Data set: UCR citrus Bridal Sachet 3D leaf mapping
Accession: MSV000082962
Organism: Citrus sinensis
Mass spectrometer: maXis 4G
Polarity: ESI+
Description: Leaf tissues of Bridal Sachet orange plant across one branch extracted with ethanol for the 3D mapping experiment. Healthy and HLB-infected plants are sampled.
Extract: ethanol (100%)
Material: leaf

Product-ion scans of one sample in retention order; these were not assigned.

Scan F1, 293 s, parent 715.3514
strong (>30%): 715.349
medium (5-30%): 367.083 347.091 553.302 396.121 516.302 309.994 340.011 391.252 639.265 297.096 365.126 402.023 489.991 598.028 299.049 507.167 617.290 713.041
weak (<5%): 283.168 293.056 366.109 713.127 436.905 521.185 676.158 93.072 232.211

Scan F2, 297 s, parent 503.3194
strong (>30%): 503.322
medium (5-30%): 501.297 365.145 477.075 445.280 447.998
weak (<5%): 249.064 427.305 500.382 329.201 402.988 283.083 328.168 109.026 482.179 483.300 176.137 279.161 213.087 233.177 483.144 288.772 332.218 359.094 501.220 360.210 443.428 176.966

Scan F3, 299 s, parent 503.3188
strong (>30%): 503.320
medium (5-30%): 501.301
weak (<5%): 379.045 493.444 384.127 484.212 447.292 297.160 387.001 340.108 408.320 242.142 446.842 232.057 267.087 406.975 393.012 213.073 417.177 439.049 493.128 293.026

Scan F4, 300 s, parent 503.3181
strong (>30%): 503.318
weak (<5%): 494.168 496.780 193.002 319.075 365.141 377.123 460.217 357.144 488.244 172.005 454.463 157.085 337.070 359.056 177.154 259.210 421.052 141.998 501.202 329.118 259.973 387.970 394.419 136.104 335.005 339.911 385.124

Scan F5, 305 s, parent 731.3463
strong (>30%): 645.270 731.345
medium (5-30%): 646.274 483.220 287.036 330.846 602.246 493.146 645.352 624.496 711.320 647.267 418.125 507.159 81.070 714.731 167.023 481.234 715.337 227.043 591.127 368.991 682.080 482.789 627.261 431.193 484.217 594.045

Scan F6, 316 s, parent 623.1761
strong (>30%): 623.181 401.076
medium (5-30%): 400.074 394.065 593.634 425.125 402.073 416.084 395.069 329.059 301.077 409.091 403.085 364.059 596.956 593.140 317.223 414.263 407.243 500.519 589.432 241.895 213.131 245.964 248.984 312.057 488.103 281.050

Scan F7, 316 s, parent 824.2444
strong (>30%): 425.121
medium (5-30%): 395.073 426.123 410.098
weak (<5%): 396.080 411.099 623.183

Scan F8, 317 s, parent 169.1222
strong (>30%): 123.118 169.119 151.110
medium (5-30%): 81.070 121.103 141.950
weak (<5%): 109.062

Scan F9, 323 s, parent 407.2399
strong (>30%): 407.240
weak (<5%): 165.124 335.959 177.052 299.118 303.156 346.148 229.043 131.081 241.076 389.208 363.684 366.419 376.920 405.260 236.951 360.893 218.990 361.823 366.112 271.869 401.956 390.116 405.165 404.067 365.996

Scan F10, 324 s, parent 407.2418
strong (>30%): 407.242
weak (<5%): 405.220 249.937 388.987 335.661 405.148 359.934 312.000 325.156 365.165 117.081 346.697 376.945 399.118 349.173 367.183 125.031 321.096 351.260 384.872 165.056 387.175 195.038 295.148 389.804 309.173 360.323 239.046

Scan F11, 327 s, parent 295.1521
strong (>30%): 295.150
medium (5-30%): 254.004 277.900 127.111 139.116 243.878 124.050 129.066 233.165 106.003 236.011 260.020 171.118 211.956 242.972 145.050 169.097 270.971 199.132 268.041 81.072 176.975 260.069 83.090 209.118 275.205 288.029 202.111

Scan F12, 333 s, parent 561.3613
strong (>30%): 561.361
weak (<5%): 559.344 258.943 456.272 559.132 439.222 468.027 229.918 355.024 527.534 499.079 558.933 523.467 117.087 395.977 177.053 216.996 278.894 333.173 416.125 395.850 519.177 84.047 371.088 554.027 558.427 442.494 481.976

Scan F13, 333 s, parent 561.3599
strong (>30%): 561.362
weak (<5%): 498.490 177.057 494.030 534.221 536.041 179.005 275.200 432.835 501.678 518.136 237.005 519.029 269.175 502.397 556.408 271.110 449.071 559.422 495.981 498.652 500.360 294.872 483.172 484.695 538.491 364.138 408.262

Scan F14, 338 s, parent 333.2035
strong (>30%): 333.206
medium (5-30%): 149.065 222.032 298.072 247.131 316.013 249.998 259.157
weak (<5%): 192.944

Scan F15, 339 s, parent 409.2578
strong (>30%): 409.257
medium (5-30%): 252.101 316.096 198.027 340.817 287.112 375.163 215.073 407.028 221.942 349.159 221.051 377.116 365.026

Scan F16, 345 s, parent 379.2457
strong (>30%): 379.245
medium (5-30%): 269.136 324.743 289.858 350.869 334.788 273.105 377.248
weak (<5%): 319.071 347.071 189.140 178.025 292.983 133.135

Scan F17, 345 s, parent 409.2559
strong (>30%): 409.258
medium (5-30%): 283.013 127.040 218.079 97.030 80.948 367.431 226.042 375.121 312.951 371.188 145.032 404.765
weak (<5%): 173.077 317.175 313.844 282.710

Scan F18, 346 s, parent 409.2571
strong (>30%): 409.256
medium (5-30%): 356.023 121.100 135.045 355.037 231.982 265.039 361.017 276.027 147.084 301.803 220.071 387.213
weak (<5%): 316.883

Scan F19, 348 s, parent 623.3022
strong (>30%): 323.146 621.421
medium (5-30%): 324.149
weak (<5%): 257.036 395.978 470.426 462.299

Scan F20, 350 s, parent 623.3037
strong (>30%): 621.421 323.149
medium (5-30%): 324.147
weak (<5%): 380.040 412.886 289.939 470.776 245.934 518.020 405.030 255.961 427.137 343.035 181.082 497.553 514.086 318.080 558.010 593.228 281.218 570.344 347.996 556.142

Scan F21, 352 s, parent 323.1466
strong (>30%): 323.149
medium (5-30%): 234.916 222.917 241.025 278.985 281.114 115.075 238.869 290.879 282.945 173.989 262.136 305.129 95.087

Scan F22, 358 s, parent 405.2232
strong (>30%): 405.229
medium (5-30%): 347.078 329.066 375.067 390.111 357.065 184.035 317.032 350.097 266.879 304.047 332.059 172.031 362.098 81.073 300.013 376.094 367.191 168.001 186.065 279.301 341.029 355.070 259.057 389.086 348.106 399.837
weak (<5%): 194.127

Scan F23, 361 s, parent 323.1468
strong (>30%): 323.143
medium (5-30%): 302.997 311.028 191.108 274.132 321.096

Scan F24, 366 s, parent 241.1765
strong (>30%): 81.032 139.072
medium (5-30%): 183.135 142.059 241.176 153.089
weak (<5%): 154.094 184.144 168.108 211.132 177.957 110.069 82.034 140.072 81.012 180.054 185.987 197.103 93.070 109.064 160.023

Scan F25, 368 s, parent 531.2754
strong (>30%): 119.086
medium (5-30%): 531.272 263.129 133.065 120.085 397.201 135.078 411.185 199.112
weak (<5%): 237.155 261.732 264.120 398.204 434.187 169.104 178.092 281.143 421.142 116.057 149.965 251.069 83.051 91.065 93.067 133.018 208.889 147.068 184.005

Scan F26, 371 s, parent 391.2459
strong (>30%): 391.244
medium (5-30%): 389.131 359.080 347.182 358.038 227.039 332.099 389.258
weak (<5%): 165.046 341.067 355.086 384.174 288.058 160.985 228.053 157.025 281.075 312.062 348.148 119.091 267.073 356.089 196.051 213.044 375.093 225.973 388.388 345.055

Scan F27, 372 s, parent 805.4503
strong (>30%): 437.193
medium (5-30%): 438.195 391.245
weak (<5%): 136.932 692.080 416.199 439.194 139.952 488.069 497.526 351.251 722.000 526.456 270.021 291.259 437.918 471.568 608.082 658.917 793.388

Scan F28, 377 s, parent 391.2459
strong (>30%): 391.247 389.121
medium (5-30%): 359.078 337.971 233.120 343.069 286.040 327.100 341.071 165.050 339.145 356.093 184.051 230.050 331.080 345.198 270.056 389.200 163.075 219.113 279.229 217.931 348.114 373.018 215.008 389.249
weak (<5%): 247.132 339.912

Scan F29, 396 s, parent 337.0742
strong (>30%): 337.076
medium (5-30%): 294.982 335.260 187.022 292.921 302.978 127.060 225.010 282.844 200.961 235.015
weak (<5%): 196.954 272.061 227.037 243.064 299.056 335.232 279.133 299.153

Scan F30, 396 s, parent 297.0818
strong (>30%): 285.031 267.999 265.025 281.045 270.005 283.022 256.057 174.083 198.035 192.982 267.000 280.255 274.826 282.266 243.902 284.030 295.228 210.965
medium (5-30%): 191.000

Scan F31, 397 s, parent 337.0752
strong (>30%): 337.077
medium (5-30%): 277.093 297.149 333.901 199.064 202.024 249.114 335.218 282.053 321.137 313.214 171.108
weak (<5%): 297.949 335.298

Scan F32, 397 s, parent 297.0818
strong (>30%): 283.028 266.998 210.017 208.995 225.040 173.083 284.035 265.023 282.024
medium (5-30%): 281.197 292.966 278.799

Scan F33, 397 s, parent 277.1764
strong (>30%): 277.176
medium (5-30%): 259.992 190.987 158.993

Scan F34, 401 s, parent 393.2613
strong (>30%): 393.260
medium (5-30%): 158.990 361.957 227.878 391.249 213.092 345.882 391.113 149.023 356.955 291.185 297.987

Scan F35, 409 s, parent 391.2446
strong (>30%): 391.246
medium (5-30%): 389.116 263.073 333.149 359.071 315.101 389.146 380.693 334.175
weak (<5%): 265.102 326.854 374.077 299.116 389.180 231.045 373.111 163.058 370.135 233.033 267.090 333.174 213.053 332.738 371.053 371.170 356.089 320.011 217.029

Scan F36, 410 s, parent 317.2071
strong (>30%): 317.207
medium (5-30%): 299.198 199.033 255.123 163.030 164.030 225.064 233.068 223.060 271.202 300.194
weak (<5%): 257.017 300.066

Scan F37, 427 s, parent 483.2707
strong (>30%): 311.257
medium (5-30%): 313.257 312.264 463.137 270.934 314.031 333.014 223.978 362.912 93.069 173.020 275.162 312.319 241.001 434.680 263.927 97.104 460.010 285.845 371.220 417.824 98.983 406.929 348.762 455.089
weak (<5%): 94.078 481.238 334.174

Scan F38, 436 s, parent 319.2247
strong (>30%): 319.224
medium (5-30%): 201.036 279.240 125.100 109.096 294.905 301.213 217.127 149.061 273.179 296.916
weak (<5%): 279.074

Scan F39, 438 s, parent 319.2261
strong (>30%): 319.223
medium (5-30%): 309.138 163.084 203.056 142.074 277.133 298.114 239.051 301.196 301.056

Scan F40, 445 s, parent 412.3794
strong (>30%): 412.379
medium (5-30%): 312.293 255.228
weak (<5%): 149.095 337.210 378.193 313.297 398.002 272.254 255.179 354.996 380.747 267.107 309.172 320.262 327.187 314.267 332.990 316.914 372.881 376.264 384.355 401.205

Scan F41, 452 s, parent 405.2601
strong (>30%): 405.265
medium (5-30%): 335.140 293.124 329.198 235.040 366.895 387.247 244.961 305.026
weak (<5%): 337.120 369.054 389.261

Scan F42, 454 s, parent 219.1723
strong (>30%): 108.037 203.148 171.111 147.060 189.888 163.116 213.013 176.975 161.099 121.101 198.037
medium (5-30%): 194.979

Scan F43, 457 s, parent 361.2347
strong (>30%): 361.237
weak (<5%): 355.145 287.001 312.072 346.222 186.002 281.015 249.046 251.118 187.004 279.152 302.087 321.238 329.030 303.089 322.862

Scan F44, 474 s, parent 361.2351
strong (>30%): 361.238
medium (5-30%): 359.223 301.145
weak (<5%): 223.171 311.158 139.110 176.854 341.862 321.866 298.067 303.145 336.949

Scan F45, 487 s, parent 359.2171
strong (>30%): 359.221
medium (5-30%): 164.065 111.112 350.980 272.089 317.190 357.090 227.930 240.205 261.053 315.918 255.237 338.893 344.146 147.109 321.167 328.065 183.118 193.953 315.082 315.196
weak (<5%): 195.063 167.013 288.016 349.203

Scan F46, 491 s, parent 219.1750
strong (>30%): 219.177 159.120
medium (5-30%): 191.184 135.119 95.087 145.103 194.077 210.116 193.155 203.136 119.083 178.975 163.153 161.136 172.945 195.947 207.121 186.110 215.018 129.063 201.165 90.976 174.097 137.984 177.086 194.995 164.146 176.955

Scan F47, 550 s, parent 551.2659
strong (>30%): 549.252 551.265
medium (5-30%): 521.252 421.240 406.212 463.208 533.250 422.243 419.215 433.206 447.216
weak (<5%): 523.278 459.214 494.255 448.215 449.235 461.227 405.200 479.259 522.268 461.183 536.998 80.952 389.189 435.223 393.216 434.235 450.234

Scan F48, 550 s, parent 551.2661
strong (>30%): 549.251 551.265 521.255
medium (5-30%): 433.201 448.226 522.258 405.194 533.262 421.243 461.193 433.237 463.206 434.210 406.210 460.246 420.218 435.219 464.222 418.197 422.241 494.249 523.226 407.178 507.250
weak (<5%): 434.163 492.218 224.127 407.220

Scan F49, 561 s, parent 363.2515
strong (>30%): 275.160 363.254 345.245
medium (5-30%): 276.172 277.215 322.276 346.247 179.132 220.177 281.141 305.247 175.149 306.947 161.129 189.122 200.043 249.143 361.185 246.157 306.140 123.042 319.191 164.107 223.023 237.984 273.148 302.096 247.080

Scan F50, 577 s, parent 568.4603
strong (>30%): 568.460 368.351 369.358 311.294
medium (5-30%): 550.267 312.303 394.358 450.424 81.069 178.971 286.168 542.525 492.851 410.803 416.206 203.026 317.179 370.356 479.395 525.865 440.728 556.968 325.808 507.247 435.221 551.267
weak (<5%): 368.794 552.231

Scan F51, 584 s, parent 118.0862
strong (>30%): 118.086
medium (5-30%): 104.939
